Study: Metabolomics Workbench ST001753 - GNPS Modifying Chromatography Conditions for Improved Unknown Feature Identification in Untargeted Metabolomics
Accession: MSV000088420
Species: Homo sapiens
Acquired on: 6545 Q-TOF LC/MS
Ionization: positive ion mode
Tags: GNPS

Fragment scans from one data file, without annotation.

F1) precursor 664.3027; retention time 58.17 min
mz,intensity
80.952,4
205.092,4
298.101,8
315.130,13
470.249,6
488.268,100
489.274,19
512.194,4
646.290,13
664.300,91

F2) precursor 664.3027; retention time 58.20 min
mz,intensity
315.096,9
315.128,17
326.117,7
470.253,8
485.223,5
488.266,83
489.271,13
626.721,8
646.289,17
664.301,100

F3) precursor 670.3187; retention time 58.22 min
mz,intensity
226.082,10
285.120,9
311.135,9
385.130,13
458.265,13
476.271,33
486.231,8
494.283,70
495.276,9
670.315,100

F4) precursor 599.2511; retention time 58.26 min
mz,intensity
104.106,6
153.055,9
184.068,6
297.122,6
365.188,6
446.172,7
540.239,9
581.237,37
582.246,11
599.247,100

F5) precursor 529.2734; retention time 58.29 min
mz,intensity
353.228,3
395.165,4
409.178,8
411.196,100
412.199,12
429.206,13
430.211,3
452.223,6
470.232,10
488.247,4

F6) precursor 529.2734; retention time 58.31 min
mz,intensity
333.093,3
395.162,3
409.180,9
411.197,100
412.200,11
429.206,12
452.221,9
470.235,10
471.233,2
488.244,3

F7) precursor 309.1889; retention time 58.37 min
mz,intensity
59.048,82
99.079,73
107.048,86
119.085,100
125.983,81
133.098,77
133.979,83
139.111,89
228.072,87
231.132,79

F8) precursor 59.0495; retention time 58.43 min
mz,intensity
42.034,100
44.025,93
44.040,14

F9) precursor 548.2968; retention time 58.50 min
mz,intensity
86.098,6
93.066,6
100.111,7
104.106,100
105.104,7
137.058,7
365.227,7
489.221,49
526.414,6
548.292,69

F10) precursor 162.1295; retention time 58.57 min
mz,intensity
44.050,79
45.035,73
59.930,11
72.081,100
84.038,11
89.042,20
100.111,85
106.073,9
134.893,17
144.120,19

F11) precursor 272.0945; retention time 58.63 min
mz,intensity
67.935,47
100.959,100
126.984,32
135.870,25
152.113,25
156.081,24
158.973,29
159.966,24
164.872,93
209.998,24

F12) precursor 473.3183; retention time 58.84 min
mz,intensity
119.085,56
121.100,72
137.134,80
139.113,79
149.095,80
213.126,63
343.258,65
363.111,56
409.305,59
473.323,100

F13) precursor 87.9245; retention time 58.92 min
mz,intensity
41.040,85
42.035,14
43.055,89
44.050,12
45.034,27
46.066,100
46.987,15
55.934,28
69.935,11
72.938,10

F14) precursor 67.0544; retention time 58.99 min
mz,intensity
40.019,21
41.039,100
51.022,3
65.039,14
67.054,23

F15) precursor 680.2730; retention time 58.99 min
mz,intensity
468.215,20
469.223,3
486.228,27
487.234,5
504.237,100
505.245,9
546.242,2
662.257,20
663.268,3
680.270,8

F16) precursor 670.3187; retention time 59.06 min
mz,intensity
129.073,5
159.028,6
323.101,4
458.262,8
476.270,13
494.284,28
616.284,5
621.391,5
652.299,11
670.315,100

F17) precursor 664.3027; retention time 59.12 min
mz,intensity
207.112,8
315.129,13
333.108,9
357.719,10
488.268,100
489.267,17
521.671,9
608.038,9
646.289,12
664.303,47

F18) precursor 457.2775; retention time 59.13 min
mz,intensity
100.111,9
167.071,8
193.118,7
252.124,7
265.151,9
280.266,7
281.243,100
282.247,8
410.269,6
457.274,20

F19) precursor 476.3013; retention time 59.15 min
mz,intensity
76.040,100
123.116,45
185.129,46
189.161,38
319.240,47
365.245,37
412.279,59
413.229,42
431.241,42
440.278,59

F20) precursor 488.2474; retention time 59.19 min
mz,intensity
44.050,5
74.096,4
109.100,7
189.128,4
372.182,5
409.178,5
411.195,100
412.199,14
429.206,42
445.192,4

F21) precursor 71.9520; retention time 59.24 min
mz,intensity
42.034,26
43.952,6
44.050,100
44.554,2
55.934,4
55.959,3
56.050,19
57.058,13
57.260,3
71.952,63

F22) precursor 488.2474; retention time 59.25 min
mz,intensity
69.069,12
100.112,10
308.132,9
372.192,13
409.181,7
411.196,100
412.201,13
414.219,6
429.204,22
445.195,8

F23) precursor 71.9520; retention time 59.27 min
mz,intensity
42.033,27
44.050,100
44.248,5
55.055,42
55.934,45
55.956,6
56.049,14
57.058,63
70.065,20
71.952,95

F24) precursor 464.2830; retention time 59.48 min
mz,intensity
126.023,45
147.115,22
161.131,20
184.073,15
201.163,19
208.062,28
215.179,18
321.255,25
339.266,39
464.282,100

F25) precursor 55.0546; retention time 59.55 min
mz,intensity
51.021,16
53.040,100
53.500,36

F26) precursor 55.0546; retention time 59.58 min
mz,intensity
40.030,100

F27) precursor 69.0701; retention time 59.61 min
mz,intensity
41.039,100
42.035,100
42.058,5
62.034,6

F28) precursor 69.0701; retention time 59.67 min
mz,intensity
41.039,100
41.064,3
41.160,3
41.185,3
42.035,5
69.069,2

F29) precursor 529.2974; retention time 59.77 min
mz,intensity
128.041,10
199.020,30
217.030,49
335.251,16
353.207,33
353.265,100
354.265,9
485.361,7
498.141,7
529.296,22

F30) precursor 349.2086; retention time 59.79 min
mz,intensity
55.056,70
67.056,100
109.098,72
135.079,100
147.116,61
166.094,97
175.110,58
203.104,96
205.159,99
249.159,59

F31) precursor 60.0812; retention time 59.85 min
mz,intensity
42.033,10
43.018,44
44.050,100
45.058,39
60.080,23

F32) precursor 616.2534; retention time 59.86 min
mz,intensity
299.135,15
300.103,12
312.106,6
412.158,17
426.161,13
525.204,7
543.217,9
598.239,24
599.246,14
616.251,100

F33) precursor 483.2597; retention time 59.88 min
mz,intensity
111.081,9
187.148,9
199.020,20
211.059,7
217.029,27
307.223,100
308.229,8
425.168,11
465.276,12
483.266,38

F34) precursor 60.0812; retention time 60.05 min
mz,intensity
42.033,8
43.017,3
44.050,100
45.058,14
60.081,3

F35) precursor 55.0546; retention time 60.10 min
mz,intensity
42.010,100

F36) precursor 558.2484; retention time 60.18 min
mz,intensity
59.049,6
104.105,4
137.020,3
142.938,100
375.249,5
438.297,37
439.300,4
460.281,8
499.240,8
558.245,8

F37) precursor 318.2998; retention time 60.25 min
mz,intensity
56.052,15
58.067,9
71.088,7
74.062,15
86.062,7
118.088,9
122.083,19
189.165,10
270.280,48
318.300,100

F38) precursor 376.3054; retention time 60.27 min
mz,intensity
45.036,31
89.062,39
95.087,37
107.087,24
109.103,23
121.103,21
135.119,100
151.098,35
153.128,28
191.179,17

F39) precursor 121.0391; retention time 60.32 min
mz,intensity
52.035,1
65.057,100
67.048,5
77.057,3
79.073,1
93.054,16
94.060,19

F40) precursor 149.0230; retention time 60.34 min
mz,intensity
65.057,100
93.054,50
121.050,30

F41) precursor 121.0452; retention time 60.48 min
mz,intensity
43.034,4
52.023,7
65.044,100
67.034,39
67.059,3
77.043,10
79.058,5
93.039,20
93.075,6
94.045,92

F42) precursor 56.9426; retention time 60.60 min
mz,intensity
55.935,100
56.010,1
56.050,21
56.943,42
56.965,14

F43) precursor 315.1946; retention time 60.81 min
mz,intensity
69.070,58
119.048,76
121.064,68
121.101,60
135.117,57
137.096,77
147.119,78
159.078,97
190.131,58
315.191,100

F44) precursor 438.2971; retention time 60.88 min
mz,intensity
84.090,4
166.054,7
167.921,4
189.909,4
253.216,4
285.014,6
312.040,5
357.269,5
370.164,5
438.295,100

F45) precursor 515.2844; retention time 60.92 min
mz,intensity
100.113,3
109.099,3
185.131,4
237.095,3
339.249,100
340.255,8
380.200,31
381.202,5
384.244,3
515.287,25

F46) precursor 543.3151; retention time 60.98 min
mz,intensity
183.100,6
184.070,6
193.152,7
199.020,7
217.030,35
224.162,7
349.265,8
367.279,100
528.165,5
543.317,40

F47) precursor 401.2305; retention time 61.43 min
mz,intensity
90.976,4
135.041,5
147.075,12
205.156,6
206.090,22
241.155,5
249.255,5
253.177,4
296.804,4
401.229,100

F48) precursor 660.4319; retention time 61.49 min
mz,intensity
85.028,11
205.193,5
254.109,7
308.257,6
466.330,5
484.397,41
485.394,10
540.068,5
569.210,8
660.428,100

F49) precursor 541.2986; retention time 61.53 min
mz,intensity
44.051,3
100.111,3
104.107,10
124.999,3
184.073,8
365.213,3
365.265,100
366.266,6
383.261,3
541.296,23

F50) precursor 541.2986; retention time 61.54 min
mz,intensity
104.107,14
162.999,2
184.072,16
341.244,2
365.263,100
366.269,8
395.314,3
406.199,3
524.310,3
541.297,39

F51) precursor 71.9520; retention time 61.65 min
mz,intensity
41.038,7
42.035,22
44.051,71
53.039,17
55.934,23
55.957,23
56.049,19
57.057,42
70.064,13
71.952,100

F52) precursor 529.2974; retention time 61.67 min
mz,intensity
83.084,7
104.106,7
335.251,6
353.264,100
354.265,8
449.718,11
451.245,8
466.273,7
520.709,7
529.301,38

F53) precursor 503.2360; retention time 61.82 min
mz,intensity
93.070,4
424.232,5
426.187,4
439.214,27
440.220,4
466.203,5
467.222,12
468.218,100
485.222,43
486.227,47

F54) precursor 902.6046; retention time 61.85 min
mz,intensity
414.298,10
415.303,14
416.304,9
432.309,10
433.312,13
434.319,16
435.319,7
452.323,7
494.284,100
495.287,12

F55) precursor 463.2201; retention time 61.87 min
mz,intensity
191.105,12
205.121,14
287.200,21
409.180,100
410.181,23
427.190,84
428.198,7
431.261,7
445.201,9
463.214,7

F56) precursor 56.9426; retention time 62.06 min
mz,intensity
41.027,5
41.038,7
42.033,6
55.042,6
56.942,100

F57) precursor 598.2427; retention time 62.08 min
mz,intensity
211.083,6
213.100,10
286.130,28
299.137,11
312.107,26
313.116,32
497.216,54
498.217,14
580.228,7
598.240,100

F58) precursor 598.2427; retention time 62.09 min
mz,intensity
213.101,25
286.130,21
299.137,9
312.107,19
313.116,30
497.217,66
498.217,8
580.235,12
581.223,10
598.239,100

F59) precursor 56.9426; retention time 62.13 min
mz,intensity
41.027,19
41.038,13
56.942,100

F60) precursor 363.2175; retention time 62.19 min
mz,intensity
57.070,70
67.055,90
81.069,69
125.060,100
185.131,67
193.157,79
217.047,94
237.145,79
261.038,89
327.226,76

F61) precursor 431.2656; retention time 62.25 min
mz,intensity
43.019,20
76.041,33
119.086,44
135.081,22
189.088,30
201.165,20
213.164,24
276.134,61
413.305,48
414.300,100

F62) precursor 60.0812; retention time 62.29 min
mz,intensity
43.018,13
44.050,100
44.345,4
45.058,19
60.082,28

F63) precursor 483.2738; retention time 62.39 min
mz,intensity
70.066,4
88.112,4
90.977,11
100.112,7
233.188,4
307.262,10
437.263,25
465.258,12
466.257,4
483.271,100

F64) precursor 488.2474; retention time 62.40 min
mz,intensity
86.096,3
104.107,10
321.165,8
337.158,3
409.179,5
411.197,100
412.201,11
429.204,18
447.206,3
452.203,3

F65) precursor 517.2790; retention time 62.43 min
mz,intensity
107.083,4
146.980,4
163.001,5
199.018,5
341.242,100
342.248,10
413.226,4
431.247,11
471.280,5
517.273,23

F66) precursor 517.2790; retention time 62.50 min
mz,intensity
95.077,16
124.082,12
202.133,11
219.172,31
290.011,13
341.242,100
355.933,13
413.233,16
431.240,19
492.126,19

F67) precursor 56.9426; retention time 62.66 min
mz,intensity
41.040,5
56.942,100

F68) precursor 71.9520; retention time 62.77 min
mz,intensity
41.039,10
42.034,30
44.050,62
45.988,10
55.934,7
55.957,15
56.015,3
56.051,4
57.059,19
71.952,100

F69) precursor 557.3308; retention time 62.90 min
mz,intensity
104.106,6
217.030,27
265.175,6
345.273,6
363.283,50
381.296,100
382.296,11
498.225,6
499.236,8
557.328,41

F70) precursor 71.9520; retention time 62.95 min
mz,intensity
41.027,12
42.034,23
42.060,1
44.050,53
55.934,16
55.958,18
56.050,8
57.058,20
71.952,100

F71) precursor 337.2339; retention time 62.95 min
mz,intensity
79.054,18
101.022,13
135.116,14
159.118,20
190.006,14
193.118,13
255.097,14
301.218,18
319.225,18
337.231,100

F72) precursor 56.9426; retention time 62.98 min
mz,intensity
41.039,4
56.941,100

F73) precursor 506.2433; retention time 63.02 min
mz,intensity
312.236,8
330.246,27
373.164,8
385.204,7
470.222,26
486.213,50
487.220,9
488.235,30
504.223,15
506.239,100

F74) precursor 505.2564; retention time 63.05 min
mz,intensity
311.230,14
329.243,100
385.207,5
425.235,12
469.220,94
470.224,10
486.214,11
487.232,66
487.307,4
488.225,15

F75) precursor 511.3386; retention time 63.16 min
mz,intensity
104.106,4
123.042,4
135.001,5
217.027,7
225.162,5
335.256,19
335.289,5
453.196,4
467.348,14
511.337,100

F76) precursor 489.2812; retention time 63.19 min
mz,intensity
104.106,90
123.040,27
184.071,49
203.177,22
303.155,50
321.165,87
430.204,23
453.300,22
453.326,22
489.280,100

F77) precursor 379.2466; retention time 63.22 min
mz,intensity
86.095,11
130.047,15
141.007,8
230.050,7
231.140,7
263.235,13
315.804,12
319.260,7
343.219,10
379.248,100

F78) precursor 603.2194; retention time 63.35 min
mz,intensity
44.052,7
261.098,18
273.104,11
307.103,39
321.118,9
541.223,24
559.231,72
560.224,8
585.311,11
603.219,100

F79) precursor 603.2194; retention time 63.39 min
mz,intensity
261.098,12
267.106,8
275.115,9
301.112,9
307.103,50
515.236,12
544.214,9
559.231,100
560.238,19
603.220,79

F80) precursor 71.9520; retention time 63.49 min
mz,intensity
42.034,40
42.058,2
42.227,2
44.050,29
55.043,7
55.055,8
55.936,5
55.955,2
56.051,9
71.952,100

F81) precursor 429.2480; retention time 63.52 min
mz,intensity
61.040,100
117.069,8
163.146,5
165.088,6
173.132,7
229.118,5
277.191,5
323.198,41
324.195,6
353.198,10

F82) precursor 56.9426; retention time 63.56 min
mz,intensity
54.938,7
56.943,100

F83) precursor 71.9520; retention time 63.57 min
mz,intensity
40.163,2
42.038,13
44.050,38
44.426,2
53.155,2
55.934,9
55.957,3
56.050,9
57.058,25
71.953,100

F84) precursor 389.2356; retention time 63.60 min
mz,intensity
67.053,45
85.029,46
97.101,47
111.081,54
183.062,100
189.165,70
199.149,46
270.245,51
291.139,57
343.259,63

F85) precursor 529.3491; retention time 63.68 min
mz,intensity
84.017,4
128.070,5
217.027,4
220.177,6
279.221,4
352.285,9
353.300,15
395.308,4
511.279,4
529.345,100

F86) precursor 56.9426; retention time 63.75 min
mz,intensity
55.935,100
56.049,32
56.189,1
56.943,23
56.965,19

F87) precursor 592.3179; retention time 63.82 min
mz,intensity
165.165,4
200.022,3
209.104,4
351.833,4
355.069,2
415.280,42
416.284,100
417.287,4
547.231,3
592.314,60

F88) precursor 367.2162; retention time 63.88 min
mz,intensity
113.059,54
121.102,23
133.100,20
159.115,19
163.145,25
193.120,17
239.067,37
255.081,32
295.224,17
367.212,100

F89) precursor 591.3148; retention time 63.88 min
mz,intensity
68.058,2
95.086,2
109.046,3
115.038,2
307.185,2
415.280,100
416.281,11
545.306,2
559.268,2
591.313,49

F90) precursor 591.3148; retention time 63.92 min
mz,intensity
121.100,6
158.088,4
286.154,5
415.280,100
416.283,15
434.252,5
469.193,5
540.733,4
573.316,5
591.309,45

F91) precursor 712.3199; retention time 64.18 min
mz,intensity
126.054,18
144.064,8
159.024,4
168.062,3
186.074,28
204.086,100
287.195,5
463.230,5
518.232,3
536.329,4

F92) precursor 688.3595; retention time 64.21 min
mz,intensity
217.029,31
335.286,10
336.295,44
473.709,6
494.312,23
495.315,6
511.326,42
512.327,100
513.324,13
688.356,86

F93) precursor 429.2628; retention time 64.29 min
mz,intensity
95.085,8
107.086,8
125.096,11
133.103,11
163.145,9
186.980,9
224.128,9
284.207,9
365.285,14
429.263,100

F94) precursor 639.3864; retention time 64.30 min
mz,intensity
45.035,11
89.060,12
177.112,7
189.163,4
210.111,4
215.177,4
346.237,5
428.313,100
429.317,16
446.326,16

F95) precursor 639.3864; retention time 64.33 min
mz,intensity
45.034,9
89.060,51
102.067,10
133.085,19
177.112,14
215.179,8
346.235,8
428.315,100
429.321,9
446.327,19

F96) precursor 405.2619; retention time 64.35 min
mz,intensity
159.115,15
187.031,20
195.100,17
247.165,19
283.201,21
347.126,16
351.234,16
365.142,25
387.249,24
405.260,100

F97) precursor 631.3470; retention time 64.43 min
mz,intensity
45.034,21
55.054,6
80.047,9
133.084,6
264.826,7
416.199,6
455.309,29
456.318,5
582.233,7
631.344,100

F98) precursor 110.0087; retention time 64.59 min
mz,intensity
55.936,19
56.050,61
66.042,33
68.982,100
69.073,9
69.934,11
81.937,10
82.071,19
92.048,25
93.043,15

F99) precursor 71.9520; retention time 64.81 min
mz,intensity
42.035,8
43.019,20
43.042,5
43.054,19
44.050,45
55.054,20
55.935,20
55.956,12
56.051,26
71.952,100

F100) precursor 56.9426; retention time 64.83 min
mz,intensity
41.040,6
56.943,100

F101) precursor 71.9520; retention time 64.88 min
mz,intensity
42.034,51
44.051,60
44.072,3
55.055,7
55.957,26
56.026,13
56.051,11
57.058,7
70.066,11
71.952,100

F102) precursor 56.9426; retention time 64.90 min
mz,intensity
41.040,23
42.036,4
55.028,6
56.942,100

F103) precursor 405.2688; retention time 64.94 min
mz,intensity
43.054,45
107.086,43
139.111,43
157.082,43
185.133,46
245.186,59
251.175,41
271.168,60
355.261,100
387.250,76

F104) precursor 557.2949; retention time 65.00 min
mz,intensity
100.110,9
138.062,10
161.133,11
182.056,7
185.087,7
381.260,100
382.262,28
423.269,12
424.691,11
557.293,65

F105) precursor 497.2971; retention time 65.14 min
mz,intensity
45.034,7
89.058,8
100.111,7
199.020,8
217.030,7
312.205,7
321.239,100
321.275,91
322.244,21
336.985,8

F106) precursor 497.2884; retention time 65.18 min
mz,intensity
82.073,10
85.099,9
104.108,8
184.072,11
199.021,18
217.032,17
321.239,100
321.275,67
322.245,10
479.252,14

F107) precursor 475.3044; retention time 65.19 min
mz,intensity
44.050,12
82.071,7
109.066,6
239.142,8
253.101,7
262.023,7
289.176,41
307.186,100
308.192,10
475.301,90

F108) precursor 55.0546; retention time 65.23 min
mz,intensity
53.939,100
54.937,45
54.947,41

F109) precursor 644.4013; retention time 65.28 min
mz,intensity
141.019,7
397.308,13
398.307,4
398.346,4
415.319,100
416.325,12
433.329,16
581.231,5
591.349,4
601.087,5

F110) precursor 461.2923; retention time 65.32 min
mz,intensity
44.048,8
107.052,8
240.043,9
267.166,9
269.190,32
287.198,100
288.204,8
309.220,7
443.280,18
461.287,29

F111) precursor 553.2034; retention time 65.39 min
mz,intensity
46.066,11
88.978,5
331.165,5
377.167,100
377.261,8
377.291,5
378.173,13
475.162,5
507.250,6
553.199,44

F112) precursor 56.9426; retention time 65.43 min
mz,intensity
41.026,42
42.033,23
56.941,100

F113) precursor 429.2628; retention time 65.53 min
mz,intensity
93.069,4
136.048,4
206.090,12
318.858,5
348.296,4
367.218,4
411.189,3
411.244,5
411.289,4
429.258,100

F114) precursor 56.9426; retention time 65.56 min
mz,intensity
41.038,13
42.033,100

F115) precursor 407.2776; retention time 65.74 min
mz,intensity
69.071,15
193.080,17
291.196,16
323.164,15
332.324,17
337.249,17
343.264,22
389.229,15
389.259,20
407.273,100

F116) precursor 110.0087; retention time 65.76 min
mz,intensity
40.970,8
41.024,3
66.020,39
66.034,18
67.044,37
68.059,5
68.983,100
80.052,14
81.939,13
96.989,12

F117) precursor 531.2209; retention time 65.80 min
mz,intensity
159.114,8
169.159,6
199.023,9
309.074,5
309.182,11
337.263,6
355.187,100
356.189,9
394.214,8
531.218,68

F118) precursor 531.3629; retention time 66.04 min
mz,intensity
43.018,5
217.078,6
271.149,6
309.184,8
355.187,22
356.190,8
417.331,6
467.354,7
469.328,5
531.359,100
